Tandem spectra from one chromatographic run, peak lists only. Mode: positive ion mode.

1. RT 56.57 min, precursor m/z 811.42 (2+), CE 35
[(666.21, 117),(679.84, 141),(680.51, 567),(722.95, 137),(736.70, 999),(737.43, 332),(788.30, 197),(789.00, 113),(793.43, 98),(1065.43, 55),(1066.41, 90),(1164.68, 128),(1165.55, 170),(1222.47, 105)]

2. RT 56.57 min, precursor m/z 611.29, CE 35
[(195.09, 156),(196.24, 69),(366.19, 74),(367.21, 135),(397.17, 386),(398.21, 689),(399.21, 780),(437.13, 108),(438.21, 126),(448.31, 247),(449.22, 612),(450.19, 999),(578.51, 85),(579.24, 396)]

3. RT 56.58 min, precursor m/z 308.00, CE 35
[(175.15, 86),(180.15, 37),(202.10, 283),(208.09, 73),(209.18, 108),(216.17, 26),(223.01, 21),(238.10, 24),(244.09, 886),(245.13, 138),(265.92, 526),(280.02, 999)]

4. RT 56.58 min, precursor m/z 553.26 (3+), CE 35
[(425.87, 318),(460.69, 212),(533.61, 274),(538.50, 315),(541.77, 600),(575.45, 555),(621.90, 296),(631.92, 999),(676.47, 486),(681.89, 297),(690.26, 994),(690.87, 607),(701.43, 422),(747.04, 265)]

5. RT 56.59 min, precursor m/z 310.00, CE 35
[(174.99, 32),(177.10, 54),(202.04, 83),(204.11, 183),(208.27, 53),(209.18, 67),(211.20, 30),(239.99, 21),(244.08, 274),(245.16, 77),(246.08, 566),(247.04, 78),(267.91, 482),(281.96, 999)]

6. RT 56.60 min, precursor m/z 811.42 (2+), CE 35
[(666.22, 115),(680.23, 493),(681.01, 131),(722.73, 162),(736.48, 306),(737.16, 999),(788.50, 165),(793.61, 122),(1065.48, 51),(1066.46, 66),(1164.63, 105),(1165.53, 188),(1166.51, 44),(1222.55, 95)]

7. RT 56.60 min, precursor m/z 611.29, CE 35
[(195.11, 120),(366.16, 84),(367.15, 86),(368.17, 76),(369.14, 110),(397.19, 386),(398.21, 630),(399.20, 913),(437.15, 125),(438.17, 123),(448.15, 262),(449.26, 824),(450.20, 999),(579.19, 529)]

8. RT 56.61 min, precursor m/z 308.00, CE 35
[(175.14, 84),(180.04, 31),(202.04, 331),(208.07, 75),(209.12, 104),(216.12, 27),(223.09, 21),(244.08, 958),(245.05, 145),(265.94, 554),(280.03, 999)]

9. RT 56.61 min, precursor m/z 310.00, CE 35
[(176.95, 58),(202.08, 112),(204.13, 198),(208.11, 48),(209.11, 64),(210.09, 25),(211.26, 32),(239.89, 25),(244.10, 313),(245.24, 67),(246.04, 524),(247.12, 84),(267.96, 526),(282.03, 999)]

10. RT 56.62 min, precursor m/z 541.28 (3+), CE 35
[(491.45, 142),(497.73, 37),(509.63, 51),(525.32, 39),(525.94, 74),(582.69, 50),(626.17, 26),(680.27, 90),(736.53, 999),(737.53, 183),(808.28, 25)]

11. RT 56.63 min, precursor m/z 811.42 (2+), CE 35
[(666.27, 239),(680.19, 632),(680.93, 239),(722.84, 172),(736.76, 999),(737.38, 292),(737.99, 70),(788.50, 340),(793.71, 171),(1066.58, 90),(1164.56, 106),(1165.51, 288),(1166.58, 113),(1222.54, 105)]

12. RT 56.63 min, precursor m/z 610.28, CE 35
[(195.19, 170),(196.22, 69),(236.21, 76),(366.22, 123),(368.15, 69),(369.19, 87),(397.22, 630),(398.19, 926),(436.18, 109),(437.10, 115),(448.15, 755),(449.18, 999),(577.35, 78),(578.34, 301)]

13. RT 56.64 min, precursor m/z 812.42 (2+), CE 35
[(666.56, 113),(667.38, 124),(680.53, 380),(681.34, 426),(723.76, 126),(737.05, 531),(737.91, 999),(789.44, 282),(794.37, 74),(795.12, 70),(1165.51, 111),(1166.53, 147),(1167.51, 126),(1223.46, 83)]

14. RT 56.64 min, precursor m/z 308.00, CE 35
[(175.09, 72),(180.19, 33),(202.01, 231),(208.18, 78),(209.14, 78),(216.15, 20),(237.97, 25),(244.03, 816),(245.01, 116),(266.00, 530),(280.02, 999)]

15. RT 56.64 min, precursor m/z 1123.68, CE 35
[(864.55, 25),(995.74, 60),(1038.58, 31),(1066.56, 999),(1067.59, 30),(1096.60, 29),(1106.60, 243)]

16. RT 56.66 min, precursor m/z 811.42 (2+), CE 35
[(666.20, 189),(666.91, 86),(680.19, 616),(680.91, 202),(722.67, 178),(728.15, 83),(736.72, 999),(737.42, 430),(788.41, 398),(793.47, 110),(1066.43, 100),(1164.69, 145),(1165.55, 235),(1222.54, 91)]

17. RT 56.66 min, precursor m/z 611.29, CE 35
[(195.10, 92),(196.16, 90),(366.35, 86),(367.29, 102),(369.17, 93),(370.27, 90),(397.23, 386),(398.27, 646),(399.22, 869),(438.21, 116),(448.26, 197),(449.29, 705),(450.20, 999),(579.22, 383)]

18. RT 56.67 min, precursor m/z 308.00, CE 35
[(175.02, 67),(180.20, 35),(202.10, 282),(208.13, 65),(209.21, 78),(216.10, 29),(223.08, 35),(238.02, 24),(244.08, 922),(245.12, 134),(265.98, 511),(280.06, 999)]

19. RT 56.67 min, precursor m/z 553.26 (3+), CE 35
[(425.89, 262),(457.02, 202),(529.51, 181),(541.69, 368),(575.51, 415),(621.69, 189),(631.79, 397),(632.54, 319),(676.56, 547),(681.83, 211),(690.46, 999),(701.48, 326),(732.82, 187),(733.46, 208)]

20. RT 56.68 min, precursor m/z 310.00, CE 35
[(175.15, 39),(177.18, 60),(201.96, 104),(204.08, 194),(208.13, 46),(209.13, 63),(211.13, 35),(240.07, 42),(244.08, 297),(245.11, 60),(246.09, 596),(247.07, 67),(267.92, 527),(281.96, 999)]

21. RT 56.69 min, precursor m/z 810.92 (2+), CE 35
[(665.99, 115),(679.81, 309),(680.47, 248),(722.33, 77),(722.95, 90),(736.51, 999),(737.36, 109),(787.81, 155),(788.44, 72),(1065.42, 80),(1164.46, 152),(1165.44, 87),(1221.52, 82),(1222.57, 59)]

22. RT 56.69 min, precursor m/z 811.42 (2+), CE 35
[(666.19, 113),(680.21, 522),(680.92, 124),(722.93, 152),(736.73, 999),(737.40, 272),(788.44, 249),(793.56, 78),(1066.47, 69),(1164.45, 87),(1165.46, 165),(1166.51, 53),(1221.66, 41),(1222.53, 75)]

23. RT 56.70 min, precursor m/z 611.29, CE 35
[(195.08, 138),(196.19, 90),(365.25, 89),(366.27, 111),(367.16, 116),(397.25, 408),(398.23, 697),(399.19, 850),(437.19, 99),(438.22, 165),(448.18, 223),(449.18, 831),(450.14, 999),(579.24, 349)]

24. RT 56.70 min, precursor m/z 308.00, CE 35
[(175.12, 89),(180.18, 30),(201.99, 280),(208.16, 77),(209.21, 79),(216.20, 21),(223.01, 26),(238.08, 21),(244.08, 908),(245.11, 111),(265.97, 512),(280.07, 999)]

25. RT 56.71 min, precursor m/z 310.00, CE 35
[(177.15, 37),(202.01, 76),(204.08, 168),(208.15, 40),(209.12, 65),(210.17, 28),(211.20, 35),(225.10, 31),(244.08, 282),(244.99, 58),(246.09, 557),(247.09, 85),(267.98, 499),(282.00, 999)]

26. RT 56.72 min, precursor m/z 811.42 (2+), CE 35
[(666.18, 183),(680.20, 582),(680.93, 138),(722.86, 174),(736.42, 306),(737.12, 999),(788.25, 162),(788.94, 61),(794.04, 85),(1066.47, 77),(1164.55, 95),(1165.50, 184),(1166.50, 60),(1222.46, 92)]

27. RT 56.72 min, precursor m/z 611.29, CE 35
[(195.23, 111),(196.23, 97),(366.27, 115),(367.24, 114),(397.22, 352),(398.26, 783),(399.21, 778),(437.11, 104),(438.18, 109),(448.20, 138),(449.21, 559),(450.24, 999),(566.00, 95),(579.21, 498)]

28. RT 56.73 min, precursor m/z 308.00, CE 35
[(175.07, 86),(180.14, 39),(202.10, 287),(208.08, 70),(209.18, 98),(238.08, 29),(244.09, 878),(245.04, 119),(265.94, 430),(280.00, 999)]

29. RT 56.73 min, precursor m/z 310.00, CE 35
[(175.12, 26),(177.04, 56),(202.13, 99),(204.01, 174),(208.09, 66),(209.19, 52),(210.20, 24),(240.09, 24),(244.08, 281),(245.27, 98),(246.06, 558),(247.02, 91),(267.88, 483),(281.98, 999)]

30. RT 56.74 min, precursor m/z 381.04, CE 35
[(312.07, 443),(312.95, 999)]

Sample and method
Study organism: Spinacia oleracea
Mass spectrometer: LTQ-FT (Thermo Fisher Scientific)
Sample: cultivar: Kanaji; organism: Spinacia oleracea; tissue: leaf
Study: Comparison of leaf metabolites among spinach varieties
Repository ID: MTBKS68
